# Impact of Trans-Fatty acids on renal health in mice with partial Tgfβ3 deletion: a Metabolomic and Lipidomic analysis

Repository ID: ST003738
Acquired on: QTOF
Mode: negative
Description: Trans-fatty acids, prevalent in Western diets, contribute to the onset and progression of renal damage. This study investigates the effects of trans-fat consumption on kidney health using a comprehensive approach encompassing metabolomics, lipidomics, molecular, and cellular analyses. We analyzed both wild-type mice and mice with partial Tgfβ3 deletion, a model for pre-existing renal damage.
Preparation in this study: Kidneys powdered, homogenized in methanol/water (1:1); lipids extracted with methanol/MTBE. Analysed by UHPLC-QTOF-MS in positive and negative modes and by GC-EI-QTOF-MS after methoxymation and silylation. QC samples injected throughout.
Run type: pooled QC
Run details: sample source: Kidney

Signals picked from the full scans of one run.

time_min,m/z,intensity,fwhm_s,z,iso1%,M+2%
0.62,336.860,8.7e3,4,-,-,-
0.62,173.871,7.6e3,4,-,-,-
0.62,352.856,6.9e3,4,-,-,-
0.62,129.881,5.4e3,4,-,-,-
0.62,218.869,3.9e3,4,-,-,-
0.62,174.878,3.8e3,4,-,-,-
0.63,102.949,3.8e4,5,1,4,-
0.63,146.939,3.4e4,6,1,6,-
0.63,190.929,2.5e4,6,1,7,11
0.63,158.979,1.8e4,5,-,-,-
0.63,114.989,1.5e4,5,1,12,-
0.63,58.959,1.1e4,5,-,-,-
0.63,307.856,9.9e3,5,1,15,-
0.63,217.861,8.5e3,5,-,-,-
0.63,159.981,4.0e3,5,-,-,-
0.65,102.933,5.3e3,5,-,-,-
0.65,226.967,4.7e3,4,-,-,-
0.65,189.932,4.1e3,5,-,-,-
0.67,248.960,5.4e4,6,-,-,-
0.67,235.927,8.0e3,4,-,-,-
0.68,112.986,1.7e5,4,1,3,-
0.68,264.934,2.0e4,3,-,-,-
0.68,145.098,4.1e3,4,-,-,-
0.68,131.083,3.9e3,4,-,-,-
0.70,168.028,7.9e4,4,-,-,-
0.70,181.072,3.4e4,3,-,-,-
0.70,266.089,2.6e4,3,-,-,-
0.70,184.002,1.8e4,4,-,-,-
0.70,107.036,1.5e4,3,-,-,-
0.70,154.062,1.1e4,4,-,-,-
0.70,145.062,1.0e4,3,-,-,-
0.70,88.041,7.2e3,7,-,-,-
0.70,180.066,5.9e3,3,-,-,-
0.70,100.041,5.6e3,3,-,-,-
0.70,378.082,4.2e3,7,-,-,-
0.72,146.046,6.6e4,5,1,6,-
0.72,102.056,4.8e4,5,1,6,-
0.72,243.063,4.3e4,5,1,11,-
0.72,396.127,2.5e4,4,1,20,-
0.72,302.066,2.0e4,4,-,-,-
0.72,142.998,1.9e4,3,-,-,-
0.72,293.042,1.6e4,3,-,-,-
0.72,144.992,1.2e4,3,-,-,-
0.72,179.056,1.0e4,5,-,-,-
0.72,110.025,8.4e3,5,-,-,-
0.72,325.032,8.0e3,4,-,-,-
0.72,414.070,7.1e3,4,-,-,-
0.72,304.063,6.5e3,4,-,-,-
0.72,95.934,5.7e3,4,-,-,-
0.72,309.016,4.6e3,3,-,-,-
0.72,101.024,4.3e3,5,-,-,-
0.73,124.008,1.1e6,5,1,3,4
0.73,267.074,1.8e5,5,1,12,1
0.73,271.004,7.0e4,4,1,8,8
0.73,135.031,5.6e4,5,1,7,-
0.73,193.036,4.9e4,5,1,7,-
0.73,128.035,4.1e4,8,1,9,-
0.73,214.049,3.9e4,7,-,-,-
0.73,151.026,3.5e4,6,1,9,-
0.73,181.966,2.8e4,4,-,-,-
0.73,286.978,2.7e4,5,1,7,15
0.73,132.030,1.9e4,8,-,-,-
0.73,139.984,1.3e4,4,-,-,-
0.73,113.025,1.2e4,5,-,-,-
0.73,108.020,1.2e4,5,-,-,-
0.73,282.085,1.2e4,6,-,-,-
0.73,340.033,1.1e4,5,-,-,-
0.73,92.928,1.1e4,6,-,-,-
0.73,183.963,1.0e4,4,-,-,-
0.73,167.021,9.6e3,5,-,-,-
0.73,111.020,8.7e3,6,-,-,-
0.73,140.012,7.7e3,7,-,-,-
0.73,94.925,7.6e3,5,-,-,-
0.73,249.022,6.9e3,3,-,-,-
0.73,377.086,6.7e3,5,-,-,-
0.73,356.099,5.4e3,9,1,24,-
0.73,250.994,5.4e3,5,-,-,-
0.73,433.977,5.3e3,4,-,-,-
0.73,106.981,5.3e3,5,-,-,-
0.73,507.068,5.0e3,5,-,-,-
0.73,430.045,4.7e3,7,-,-,-
0.73,175.025,4.6e3,5,-,-,-
0.73,178.018,4.5e3,5,-,-,-
0.73,115.004,4.3e3,7,-,-,-
0.73,580.970,4.2e3,5,-,-,-
0.73,59.014,3.9e3,6,-,-,-
0.75,160.843,1.0e6,5,-,-,-
0.75,162.840,9.1e5,5,-,-,-
0.75,197.809,6.5e5,5,-,-,-
0.75,195.812,5.3e5,5,-,-,-
0.75,199.806,3.1e5,5,-,-,-
0.75,164.836,2.9e5,5,-,-,-
0.75,360.072,6.7e4,8,1,14,-
0.75,381.111,6.5e4,5,-,-,-
0.75,201.802,6.0e4,5,1,2,-
0.75,337.045,5.0e4,6,1,11,3
0.75,158.847,4.9e4,5,-,-,-
0.75,166.833,2.7e4,5,-,-,-
0.75,193.816,2.5e4,5,-,-,-
0.75,195.051,2.2e4,6,-,-,-
0.75,161.842,1.9e4,5,-,-,-
0.75,218.104,1.8e4,5,1,11,-
0.75,163.840,1.7e4,5,-,-,-
0.75,198.808,1.4e4,5,-,-,-
0.75,382.109,1.2e4,4,-,-,-
0.75,196.811,9.7e3,5,-,-,-
0.75,332.019,7.2e3,4,-,-,-
0.75,200.805,6.5e3,4,-,-,-
0.75,383.111,5.5e3,6,-,-,-
0.75,133.015,5.3e3,7,-,-,-
0.75,165.837,5.1e3,5,-,-,-
0.75,485.086,5.1e3,5,-,-,-
0.75,528.108,4.3e3,4,-,-,-
0.75,146.082,3.8e3,6,-,-,-
0.77,185.022,1.3e5,6,1,5,-
0.77,292.072,2.6e4,7,1,11,37
0.77,152.996,2.3e4,8,-,-,-
0.77,245.043,8.6e3,7,-,-,-
0.77,420.035,6.5e3,5,1,14,-
0.77,347.993,4.2e3,6,-,-,-
0.78,242.081,2.7e5,9,1,8,2
0.78,273.038,2.1e5,8,1,7,2
0.78,125.873,1.6e5,6,-,-,-
0.78,127.870,1.1e5,6,1,3,17
0.78,110.985,6.1e4,7,-,-,-
0.78,168.043,2.1e4,9,1,7,-
0.78,78.959,1.6e4,8,-,-,-
0.78,185.875,1.6e4,5,1,23,64
0.78,442.125,1.5e4,6,1,16,-
0.78,123.878,1.1e4,5,-,-,-
0.78,200.881,1.0e4,6,-,-,-
0.78,273.911,9.9e3,6,-,-,-
0.78,141.868,9.9e3,5,-,-,-
0.78,309.887,7.7e3,5,-,-,-
0.78,530.141,6.9e3,7,-,-,-
0.78,241.012,6.7e3,10,-,-,-
0.78,143.865,6.5e3,6,-,-,-
0.78,177.845,5.7e3,4,-,-,-
0.78,171.006,5.6e3,14,-,-,-
0.78,179.841,5.0e3,6,-,-,-
0.78,311.884,4.9e3,5,-,-,-
0.78,650.140,4.5e3,5,1,43,-
0.78,202.878,3.8e3,5,-,-,-
0.80,346.127,1.4e4,6,1,14,-
0.80,303.921,6.0e3,4,-,-,-
0.80,126.880,5.5e3,12,-,-,-
0.80,233.860,5.0e3,4,-,-,-
0.80,157.845,4.5e3,4,-,-,-
0.80,288.877,4.0e3,6,-,-,-
0.80,275.908,3.8e3,5,-,-,-
0.82,955.972,1.8e4,11,1,20,36
0.82,187.041,1.4e4,5,-,-,-
0.82,115.021,7.6e3,4,-,-,-
0.82,363.926,4.2e3,6,-,-,-
0.83,130.993,2.5e4,32,-,-,-
0.83,89.025,2.1e4,9,-,-,-
0.83,144.992,8.0e3,6,-,-,-
0.83,412.167,5.6e3,3,-,-,-
0.83,178.920,4.9e3,9,-,-,-
0.85,302.101,4.7e4,11,1,10,3
0.85,376.191,8.0e3,4,1,19,-
0.85,197.991,7.0e3,4,-,-,-
0.85,213.015,7.0e3,4,-,-,-
0.85,277.123,5.0e3,5,-,-,-
0.87,514.285,2.6e4,10,1,31,8
0.87,121.029,5.3e3,11,-,-,-
0.87,93.035,4.0e3,16,-,-,-
0.90,213.056,8.8e3,10,-,-,-
0.90,243.028,4.1e3,24,-,-,-
0.90,211.002,4.0e3,18,-,-,-
0.90,317.082,3.8e3,14,1,22,-
0.92,126.996,5.7e4,5,1,6,32
0.92,368.088,6.0e3,10,-,-,-
0.93,300.049,5.9e3,20,1,13,-
0.93,409.109,5.2e3,14,1,32,-
0.93,354.072,4.5e3,13,1,16,-
1.03,330.979,5.0e3,296,-,-,-
1.03,347.093,4.0e3,16,1,23,-
1.05,328.956,8.2e3,13,1,29,46
1.07,223.029,1.1e5,12,1,19,11
1.07,383.983,7.0e4,16,1,25,14
1.07,355.029,2.7e4,19,1,22,13
1.07,239.060,2.7e4,12,1,21,13
1.07,338.985,1.8e4,16,1,35,-
1.07,373.954,1.7e4,16,1,25,47
1.07,532.038,1.7e4,9,1,44,33
1.07,294.994,1.6e4,15,1,22,13
1.07,381.989,4.6e3,26,1,29,-
1.07,370.003,4.2e3,19,-,-,-
1.07,430.007,4.1e3,23,-,-,-
1.08,329.030,2.4e4,18,1,20,12
1.08,293.987,6.7e3,13,-,-,-
1.08,303.031,4.6e3,14,-,-,-
1.08,458.016,4.5e3,13,1,45,-
1.10,269.123,5.6e3,6,1,17,-
1.12,430.974,4.2e3,207,-,-,-
1.17,289.087,7.5e3,15,1,25,-
1.17,151.897,4.2e3,61,-,-,-
1.20,311.223,7.0e3,10,1,21,-
1.23,982.990,7.8e3,507,-,-,-
1.38,417.229,1.0e4,7,1,24,-
1.42,265.149,1.7e5,6,1,13,5
1.43,96.961,4.1e4,195,-,-,-
1.52,297.153,2.8e4,7,1,19,6
1.60,309.175,6.9e4,6,1,15,-
1.65,666.060,3.8e4,13,1,44,14
1.65,295.228,9.0e3,6,1,22,-
1.68,353.201,4.0e4,6,1,18,6
1.73,397.227,2.0e4,6,1,19,9
1.77,311.169,1.1e5,7,1,17,4
1.77,441.253,9.6e3,6,1,22,9
1.77,485.279,4.7e3,6,1,22,-
1.82,297.244,7.7e3,11,1,24,-
1.95,293.180,6.2e4,6,1,15,5
2.00,421.227,4.5e3,7,1,30,-
2.03,555.273,4.4e3,8,1,33,-
2.05,507.274,6.5e3,9,1,25,-
2.10,325.185,1.4e5,8,1,18,5
2.18,500.279,6.1e4,7,1,25,5
2.18,303.233,7.6e3,7,1,22,-
2.20,458.003,9.2e3,477,-,-,-
2.22,588.332,3.0e4,8,1,32,-
2.22,544.269,6.1e3,19,1,36,-
2.23,337.206,2.1e4,7,1,18,-
2.23,528.310,3.9e3,9,1,36,-
2.30,524.279,6.5e4,7,1,29,6
2.35,500.279,9.4e4,7,1,26,5
2.35,476.279,1.5e4,9,1,31,6
2.37,568.266,4.0e3,10,1,37,-
2.38,612.331,2.0e4,11,1,34,-
2.38,381.232,1.3e4,7,1,16,6
2.40,452.278,7.6e3,7,1,26,-
2.42,564.331,3.5e4,12,1,30,7
2.43,504.310,5.5e3,13,1,31,-
2.47,425.258,6.1e3,7,1,24,-
2.48,483.273,1.5e4,9,1,25,6
2.52,339.201,6.8e4,8,1,20,5
2.55,509.289,6.0e3,10,1,30,-
2.55,590.345,4.2e3,12,-,-,-
2.60,736.138,1.8e4,15,1,56,18
2.62,452.279,5.9e4,8,1,22,4
2.62,656.378,7.9e3,9,1,27,10
2.65,255.233,5.2e3,14,1,18,-
2.67,670.393,3.8e3,9,1,37,-
2.70,480.310,2.1e4,12,1,27,5
2.70,134.988,6.6e3,805,-,-,-
2.72,540.332,1.4e5,11,1,25,5
2.72,608.319,5.5e3,11,1,30,-
2.75,496.268,1.1e4,19,1,27,-
2.75,180.974,1.0e4,811,-,-,-
2.78,136.984,1.0e4,502,-,-,-
2.80,321.211,6.2e3,8,1,20,-
2.82,526.294,6.0e3,8,1,31,-
2.82,255.011,5.6e3,480,-,-,-
2.90,498.192,4.2e3,7,1,26,-
2.95,608.356,4.5e3,10,1,38,-
2.97,478.295,6.4e4,11,1,26,-
2.97,281.249,4.1e3,13,1,24,-
3.05,685.402,8.9e3,7,1,35,9
3.07,566.347,2.3e4,17,1,30,-
3.12,423.252,4.6e3,15,1,23,-
3.12,506.325,4.0e3,16,-,-,-
3.20,436.284,1.7e4,9,1,28,-
3.22,522.284,9.0e3,23,1,28,8
3.23,642.399,6.9e3,12,1,34,13
3.23,226.998,3.8e3,144,-,-,-
3.30,485.283,6.2e3,9,1,31,-
3.32,206.988,4.5e3,12,-,-,-
3.37,599.321,2.1e4,9,1,30,9
3.47,526.352,1.1e4,16,1,28,7
3.48,480.310,1.4e4,8,1,26,5
3.57,462.300,1.7e4,14,1,27,8
3.67,500.208,1.1e4,8,1,30,8
3.80,610.373,1.1e4,9,1,33,8
3.82,480.311,1.2e5,9,1,23,4
3.82,327.233,3.3e4,8,1,23,4
3.82,283.265,5.9e3,12,1,26,-
3.83,548.297,5.6e3,10,1,27,-
3.88,303.233,4.5e4,8,1,20,3
3.88,449.164,4.9e3,8,1,25,23
3.88,494.161,4.0e3,9,1,27,-
3.88,439.209,3.9e3,9,1,27,83
3.90,279.233,6.5e3,8,1,22,-
3.90,480.181,4.8e3,8,1,29,-
3.90,415.210,4.2e3,9,1,22,-
3.98,568.363,6.9e4,15,1,28,6
3.98,437.268,6.6e3,25,1,26,-
4.00,508.341,9.0e3,16,1,31,7
4.02,524.300,6.4e4,24,1,27,6
4.28,419.257,6.1e3,14,1,26,-
4.40,432.182,7.0e3,9,1,28,-
4.40,417.208,6.7e3,10,1,24,-
4.40,401.164,5.9e3,11,1,30,25
4.40,446.162,5.2e3,10,1,27,-
4.42,391.209,9.1e3,11,1,25,-
4.42,255.233,6.3e3,9,1,21,-
4.42,389.213,4.4e3,9,1,23,-
4.65,464.315,1.1e4,11,1,33,-
4.67,329.249,7.1e3,9,1,29,-
4.92,281.249,8.4e3,11,1,24,-
4.92,417.224,5.7e3,11,-,-,-
4.92,458.198,5.0e3,10,1,27,-
4.92,472.177,3.9e3,11,1,31,-
4.93,427.179,4.2e3,12,1,30,-
4.93,443.224,4.2e3,9,1,29,-
4.98,492.195,5.1e3,8,1,34,37
5.00,502.224,1.4e4,10,1,28,7
5.00,473.273,4.6e3,9,1,26,-
5.47,178.978,6.6e3,651,-,-,-
5.52,465.306,1.2e5,11,1,27,8
5.53,533.292,5.1e3,11,1,34,-
5.92,252.997,4.7e3,292,-,-,-
6.03,281.010,9.5e3,327,-,-,-
6.27,283.264,6.0e3,13,1,31,-
6.27,460.213,5.5e3,11,1,31,-
6.27,419.240,5.0e3,12,1,26,-
6.28,445.239,5.0e3,10,1,28,-
6.28,429.195,4.8e3,11,-,-,-
6.28,474.193,3.8e3,14,1,29,-
6.72,606.040,3.8e3,442,1,51,-
6.78,224.965,4.3e3,361,-,-,-
8.82,254.937,3.9e3,153,-,-,-
8.93,447.976,4.1e3,263,-,-,-
9.20,328.956,4.4e3,152,-,-,-
9.23,373.954,9.8e3,183,1,28,45
9.40,190.929,6.9e3,556,-,-,-
9.42,994.936,9.5e3,123,1,23,-
9.42,118.993,4.5e3,627,-,-,-
9.43,547.323,7.2e4,12,1,32,6
9.43,566.247,3.9e4,13,1,32,34
9.43,521.324,2.9e4,12,1,35,7
9.43,556.219,2.4e4,16,1,32,64
9.43,174.956,1.2e4,508,1,7,-
9.43,576.276,1.0e4,15,1,38,8
9.43,130.966,7.5e3,660,-,-,-
9.43,519.328,7.1e3,13,1,33,-
9.43,533.343,6.6e3,14,1,33,10
9.43,887.671,6.3e3,10,1,66,22
9.43,352.859,3.9e3,192,-,-,-
9.47,162.983,1.1e4,761,1,6,-
9.47,146.939,9.9e3,740,-,-,-
9.47,91.912,9.3e3,34,-,-,-
10.00,776.499,4.0e4,14,1,41,15
10.08,281.010,8.4e3,238,-,-,-
10.17,904.600,1.4e4,14,1,54,18
10.28,252.997,3.8e3,164,-,-,-
10.46,329.030,4.7e3,165,-,-,-
10.60,355.029,1.1e4,164,-,-,-
10.75,794.509,3.8e3,14,1,46,32
10.86,922.610,8.0e3,12,1,57,21
11.11,1068.667,7.1e3,12,1,57,22
11.28,778.515,5.1e4,14,1,43,19
11.28,865.503,4.0e3,16,1,61,21
11.38,745.551,8.6e4,27,1,39,10
11.38,906.616,2.0e4,13,1,54,18
11.38,817.501,4.5e3,31,-,-,-
11.41,813.537,5.7e3,31,1,49,-
11.46,769.502,4.5e3,40,1,55,-
11.53,458.003,1.0e4,246,-,-,-
11.80,733.550,7.1e3,26,-,-,-
11.83,299.936,4.1e3,239,-,-,-
11.98,447.975,4.6e3,221,-,-,-
12.13,373.954,1.1e4,161,-,-,-
12.13,744.563,7.3e3,13,-,-,-
12.15,294.994,6.0e3,250,-,-,-
12.18,116.929,6.9e3,1070,-,-,-
12.21,580.495,3.0e4,14,1,36,8
12.21,679.412,5.7e3,19,1,41,14
12.23,328.956,4.8e3,162,-,-,-
12.25,375.951,5.1e3,159,-,-,-
12.26,254.937,4.5e3,238,-,-,-
12.36,309.964,1.0e4,258,-,-,-
12.36,774.529,4.5e3,53,1,47,-
12.41,606.039,4.8e3,252,-,-,-
12.43,680.058,3.9e3,256,-,-,-
12.48,747.569,7.1e5,24,1,45,9
12.48,687.545,1.9e4,22,1,42,-
12.48,799.531,5.6e3,23,-,-,-
12.50,815.554,3.9e4,24,1,44,13
12.50,892.489,1.2e4,24,1,89,38
12.51,883.537,8.5e3,40,1,50,-
12.51,878.513,6.2e3,26,1,52,16
12.51,828.095,4.5e3,256,-,-,-
12.53,895.497,4.1e3,25,-,-,-
12.55,760.492,7.8e3,26,1,47,-
12.55,737.535,4.8e3,18,1,44,-
12.60,819.515,5.6e3,33,1,51,-
12.63,383.983,3.3e4,247,1,27,15
12.66,532.021,6.4e3,246,-,-,-
12.66,220.976,5.1e3,259,-,-,-
12.68,338.984,7.9e3,248,-,-,-
12.68,712.492,5.2e3,27,1,42,17
12.71,736.492,1.9e4,22,1,43,-
12.71,771.518,7.1e3,39,1,52,14
12.76,264.966,5.5e3,258,-,-,-
12.85,881.519,3.0e4,16,1,49,-
12.88,751.533,4.3e3,33,-,-,-
12.93,849.548,4.9e3,33,-,-,-
12.95,833.519,1.6e4,19,1,49,15
12.96,750.530,9.7e3,35,-,-,-
